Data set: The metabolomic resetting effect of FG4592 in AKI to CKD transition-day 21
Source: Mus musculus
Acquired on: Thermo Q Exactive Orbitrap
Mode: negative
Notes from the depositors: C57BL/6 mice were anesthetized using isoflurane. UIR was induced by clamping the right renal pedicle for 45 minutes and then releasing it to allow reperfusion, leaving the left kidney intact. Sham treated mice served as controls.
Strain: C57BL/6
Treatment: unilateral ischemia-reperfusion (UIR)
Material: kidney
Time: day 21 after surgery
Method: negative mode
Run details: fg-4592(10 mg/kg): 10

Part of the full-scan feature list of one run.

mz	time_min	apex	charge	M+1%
621.250	11.48	5.9e4	2	103
364.217	11.48	4.7e4	-	-
210.931	11.48	4.6e4	-	-
343.995	11.48	4.1e4	-	-
161.081	11.48	3.8e4	-	-
189.076	11.48	3.7e4	-	-
158.081	11.50	5.4e5	-	-
136.998	11.50	4.4e5	-	-
272.884	11.50	3.4e5	-	-
117.018	11.50	2.9e5	-	-
142.923	11.50	2.2e5	-	-
323.021	11.50	1.6e5	-	-
169.833	11.50	1.5e5	-	-
424.238	11.50	1.1e5	-	-
473.039	11.50	8.9e4	1	35
325.018	11.50	7.4e4	-	-
467.142	11.50	7.1e4	-	-
217.853	11.50	6.3e4	-	-
282.099	11.50	5.8e4	-	-
389.210	11.50	5.5e4	-	-
124.998	11.50	5.2e4	-	-
170.081	11.50	4.5e4	-	-
517.083	11.50	4.3e4	-	-
152.001	11.50	3.8e4	-	-
232.924	11.50	3.7e4	-	-
166.025	11.50	3.7e4	-	-
347.011	11.50	3.3e4	-	-
353.234	11.50	4.3e5	1	21
395.061	11.50	9.2e4	1	35
377.234	11.50	4.1e4	-	-
135.893	11.51	5.3e5	-	-
416.229	11.51	1.1e5	1	26
251.165	11.51	4.6e4	-	-
705.298	11.51	3.9e4	-	-
112.984	11.52	8.4e5	-	-
215.032	11.52	5.4e4	-	-
239.067	11.52	4.6e4	-	-
162.019	11.53	1.5e5	-	-
352.979	11.53	8.0e4	-	-
435.204	11.53	7.6e4	-	-
190.014	11.53	7.2e4	-	-
452.194	11.53	6.7e4	-	-
157.049	11.53	4.8e4	-	-
269.046	11.54	8.9e5	1	15
125.034	11.54	3.4e5	-	-
126.029	11.54	1.8e5	-	-
299.099	11.54	3.6e4	-	-
185.962	11.54	3.6e4	-	-
163.050	11.54	3.5e4	-	-
597.240	11.55	2.5e5	2	61
165.055	11.55	2.2e5	-	-
581.326	11.55	1.6e5	1	42
379.249	11.55	6.1e4	-	-
139.050	11.55	5.3e4	-	-
283.102	11.55	3.7e4	-	-
385.224	11.55	4.0e5	1	27
344.154	11.55	1.6e5	1	22
185.010	11.55	5.3e4	-	-
146.081	11.57	3.7e4	-	-
315.197	11.57	6.7e4	-	-
637.240	11.57	4.0e4	-	-
340.997	11.57	3.9e4	-	-
148.905	11.57	3.5e4	-	-
293.060	11.59	6.8e4	-	-
320.079	11.59	2.6e5	1	13
303.089	11.59	1.1e5	-	-
162.048	11.59	6.8e4	-	-
523.153	11.59	5.1e4	-	-
96.958	11.59	4.7e4	-	-
335.027	11.59	4.4e4	-	-
595.193	11.59	4.0e4	-	-
114.055	11.61	4.6e5	-	-
409.066	11.61	6.4e4	-	-
125.899	11.61	6.0e4	-	-
167.045	11.62	4.0e4	-	-
124.039	11.64	3.9e5	-	-
132.899	11.64	2.9e5	-	-
329.234	11.64	1.1e5	-	-
235.953	11.64	3.9e4	-	-
247.101	11.65	3.3e5	1	16
333.208	11.65	2.4e5	1	25
203.110	11.65	7.5e4	-	-
396.203	11.65	4.0e4	-	-
135.893	11.67	7.0e5	-	-
132.899	11.67	3.3e5	-	-
117.018	11.67	3.2e5	-	-
344.079	11.67	9.0e4	-	-
149.023	11.67	7.1e4	-	-
125.899	11.67	5.9e4	-	-
169.061	11.67	3.7e4	-	-
112.984	11.69	7.9e5	-	-
134.046	11.69	6.9e5	-	-
277.145	11.69	1.6e5	-	-
351.218	11.69	5.4e4	-	-
173.828	11.69	3.3e4	-	-
643.264	11.70	4.7e5	2	68
116.034	11.70	2.8e5	-	-
169.833	11.70	2.3e5	-	-
167.836	11.70	2.2e5	-	-
216.853	11.70	2.1e5	-	-
